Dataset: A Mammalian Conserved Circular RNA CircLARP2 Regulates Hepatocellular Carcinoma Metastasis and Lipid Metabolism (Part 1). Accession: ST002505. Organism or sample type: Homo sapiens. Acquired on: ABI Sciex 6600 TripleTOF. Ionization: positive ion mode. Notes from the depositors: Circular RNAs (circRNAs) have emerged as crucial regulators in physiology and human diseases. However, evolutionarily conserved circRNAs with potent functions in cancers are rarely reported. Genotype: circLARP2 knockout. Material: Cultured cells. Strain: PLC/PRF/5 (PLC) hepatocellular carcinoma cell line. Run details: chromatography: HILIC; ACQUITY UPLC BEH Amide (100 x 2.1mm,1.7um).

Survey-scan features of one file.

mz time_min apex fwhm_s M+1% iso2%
307.095 0.20 3.0e3 3 21 -
668.067 0.33 4.6e3 4 46 15
666.055 0.33 2.5e3 3 - -
491.290 0.36 1.8e4 3 26 -
435.227 0.36 2.5e3 3 26 -
694.133 0.37 3.6e3 4 49 21
353.046 0.38 3.0e3 3 28 -
232.984 0.38 2.7e3 3 - -
355.061 0.39 1.7e4 3 21 5
369.349 0.39 4.1e3 3 - -
311.125 0.39 2.6e3 4 - -
337.050 0.39 2.1e3 3 - -
419.231 0.40 1.9e4 3 23 -
363.170 0.40 9.4e3 3 24 -
520.353 0.40 6.6e3 3 - -
497.274 0.40 4.3e3 3 - -
492.319 0.40 3.2e3 3 24 -
421.221 0.42 3.7e3 2 - -
341.266 0.42 2.5e3 4 - -
1194.812 0.45 9.0e3 3 76 -
731.409 0.45 6.6e3 3 - -
675.350 0.45 5.1e3 3 - -
619.290 0.45 4.1e3 3 - -
203.142 0.46 1.6e4 3 - -
259.168 0.46 1.4e4 5 22 -
758.218 0.46 1.3e4 3 67 61
723.514 0.46 1.3e4 3 48 -
661.389 0.46 1.1e4 3 - -
446.118 0.46 1.0e4 3 - -
429.087 0.46 9.1e3 3 - -
822.479 0.46 8.6e3 4 46 21
740.541 0.46 8.6e3 3 - -
341.017 0.46 8.2e3 3 - -
768.571 0.46 7.1e3 3 - -
751.545 0.46 6.7e3 3 - -
427.339 0.46 5.9e3 3 - -
623.380 0.46 5.8e3 4 - -
503.102 0.46 5.7e3 3 - -
662.384 0.46 5.4e3 3 - -
462.146 0.46 5.2e3 4 - -
721.500 0.46 4.2e3 4 53 -
621.308 0.46 4.1e3 3 - -
784.518 0.46 3.6e3 4 - -
471.235 0.46 3.4e3 3 - -
527.297 0.46 2.7e3 3 - -
702.408 0.46 2.5e3 4 - -
417.253 0.48 1.8e4 3 40 -
457.283 0.48 1.5e4 3 - -
413.262 0.48 1.3e4 3 23 -
417.037 0.48 1.3e4 3 - -
407.385 0.48 1.2e4 3 - -
261.145 0.48 1.2e4 3 - -
806.503 0.48 1.2e4 5 68 17
581.238 0.48 8.3e3 3 - -
654.325 0.48 7.5e3 3 54 -
113.132 0.48 7.3e3 3 - -
218.498 0.48 6.3e3 3 - -
403.231 0.48 5.4e3 3 - -
660.288 0.48 3.7e3 5 - -
371.100 0.48 3.0e3 3 - -
624.417 0.48 2.9e3 3 - -
207.031 0.48 2.7e3 3 - -
224.065 0.48 2.7e3 3 - -
579.532 0.48 2.7e3 6 - -
415.037 0.49 1.5e4 3 - -
327.004 0.49 1.4e4 4 - -
301.140 0.49 1.2e4 2 - -
361.979 0.49 1.1e4 3 - -
121.028 0.49 1.0e4 2 - -
329.004 0.49 9.0e3 4 - -
253.978 0.49 8.8e3 2 - -
374.973 0.49 6.6e3 3 - -
223.060 0.49 6.0e3 4 - -
326.341 0.49 5.8e3 3 - -
251.045 0.49 4.6e3 4 - -
625.534 0.49 3.8e3 4 - -
484.468 0.50 1.4e4 3 - -
251.979 0.50 1.1e4 5 - -
526.515 0.50 9.4e3 4 46 -
554.548 0.50 9.1e3 4 - -
116.051 0.50 8.2e3 3 - -
514.505 0.50 6.7e3 3 - -
537.526 0.50 5.8e3 3 - -
596.592 0.50 5.6e3 4 - -
367.373 0.51 1.6e4 3 - -
392.253 0.51 1.3e4 4 - -
266.171 0.51 1.2e4 3 - -
319.187 0.51 1.1e4 4 - -
212.200 0.51 1.0e4 4 - -
184.170 0.51 1.0e4 4 - -
434.309 0.51 8.2e3 2 - -
163.111 0.51 6.7e3 5 - -
324.329 0.51 6.0e3 3 - -
236.198 0.51 5.4e3 3 - -
238.214 0.51 4.5e3 3 - -
309.245 0.51 3.4e3 4 - -
127.111 0.51 2.7e3 4 - -
337.200 0.52 1.9e4 3 - -
236.161 0.52 1.7e4 3 - -
123.116 0.52 1.7e4 3 - -
151.148 0.52 1.6e4 3 - -
189.112 0.52 1.6e4 3 - -
107.086 0.52 1.5e4 4 - -
214.180 0.52 1.5e4 5 - -
523.242 0.52 1.4e4 3 - -
149.132 0.52 1.3e4 3 - -
170.154 0.52 1.2e4 2 - -
242.175 0.52 1.2e4 3 - -
121.101 0.52 1.0e4 3 - -
128.108 0.52 9.9e3 3 - -
91.054 0.52 9.7e3 6 - -
383.315 0.52 9.1e3 5 - -
424.281 0.52 8.9e3 3 - -
155.068 0.52 8.7e3 4 - -
131.085 0.52 8.6e3 3 - -
520.507 0.52 8.4e3 3 - -
111.079 0.52 7.0e3 3 - -
268.228 0.52 7.0e3 4 - -
137.095 0.52 6.5e3 3 - -
270.279 0.52 6.1e3 4 - -
153.128 0.52 4.8e3 3 - -
249.183 0.52 4.6e3 3 - -
119.085 0.52 4.5e3 5 - -
201.163 0.52 4.4e3 5 - -
93.069 0.52 3.3e3 3 - -
410.307 0.52 2.9e3 3 - -
188.128 0.53 1.9e4 3 - -
135.079 0.53 1.8e4 4 - -
163.147 0.53 1.6e4 5 - -
125.095 0.53 1.5e4 3 - -
153.089 0.53 1.5e4 5 - -
225.138 0.53 1.4e4 5 - -
95.084 0.53 1.4e4 4 - -
374.302 0.53 1.3e4 3 - -
326.302 0.53 1.1e4 2 - -
111.115 0.53 8.2e3 3 - -
97.101 0.53 6.0e3 3 - -
161.131 0.53 5.0e3 5 - -
317.282 0.53 4.9e3 4 - -
111.042 0.53 4.7e3 3 - -
165.125 0.53 4.0e3 4 - -
210.183 0.53 3.9e3 3 - -
77.038 0.53 3.8e3 3 - -
105.067 0.53 3.1e3 5 - -
327.251 0.54 1.8e4 4 - -
248.109 0.54 1.8e4 3 - -
316.284 0.54 1.2e4 4 - -
370.332 0.54 7.9e3 6 - -
125.022 0.54 5.2e3 4 - -
306.278 0.54 4.9e3 3 - -
253.068 0.54 2.1e3 5 - -
308.293 0.56 1.6e4 5 - -
468.386 0.56 1.5e4 3 - -
249.133 0.56 1.5e4 3 - -
292.226 0.56 1.2e4 3 - -
266.207 0.56 5.1e3 4 - -
600.465 0.57 1.8e4 3 - -
556.442 0.57 1.7e4 3 - -
540.448 0.57 1.4e4 6 - -
207.158 0.57 1.4e4 2 - -
644.490 0.57 1.4e4 3 - -
276.230 0.57 1.3e4 4 - -
326.250 0.57 1.1e4 3 - -
310.235 0.57 9.2e3 5 - -
308.221 0.57 6.9e3 2 - -
200.163 0.57 5.7e3 6 - -
133.085 0.57 5.1e3 2 - -
195.137 0.57 4.1e3 5 - -
169.121 0.57 4.0e3 4 - -
111.090 0.57 3.8e3 5 - -
281.195 0.58 1.7e4 3 - -
198.127 0.58 1.0e4 3 - -
372.343 0.58 1.0e4 5 - -
259.149 0.58 1.0e4 2 - -
257.222 0.58 6.6e3 2 - -
194.116 0.58 5.6e3 6 - -
154.123 0.58 2.8e3 6 - -
756.550 0.59 1.6e4 3 51 -
774.594 0.59 1.2e4 3 45 -
770.600 0.59 1.2e4 2 - -
748.525 0.59 8.6e3 3 52 -
742.572 0.59 8.1e3 3 - -
769.586 0.59 6.8e3 2 - -
814.628 0.59 5.7e3 3 - -
750.537 0.59 4.2e3 4 - -
800.610 0.59 3.7e3 3 - -
724.521 0.59 3.6e3 5 - -
752.518 0.59 3.2e3 4 - -
147.102 0.59 2.4e3 8 - -
754.533 0.60 1.6e4 4 48 -
678.502 0.60 1.3e4 3 41 -
223.153 0.60 9.6e3 6 - -
398.434 0.60 6.1e3 3 - -
690.540 0.60 5.8e3 4 - -
245.134 0.60 4.8e3 5 - -
299.293 0.60 4.1e3 6 - -
692.519 0.60 3.8e3 3 - -
798.533 0.60 3.7e3 5 - -
246.150 0.60 3.6e3 4 - -
248.113 0.60 2.8e3 7 - -
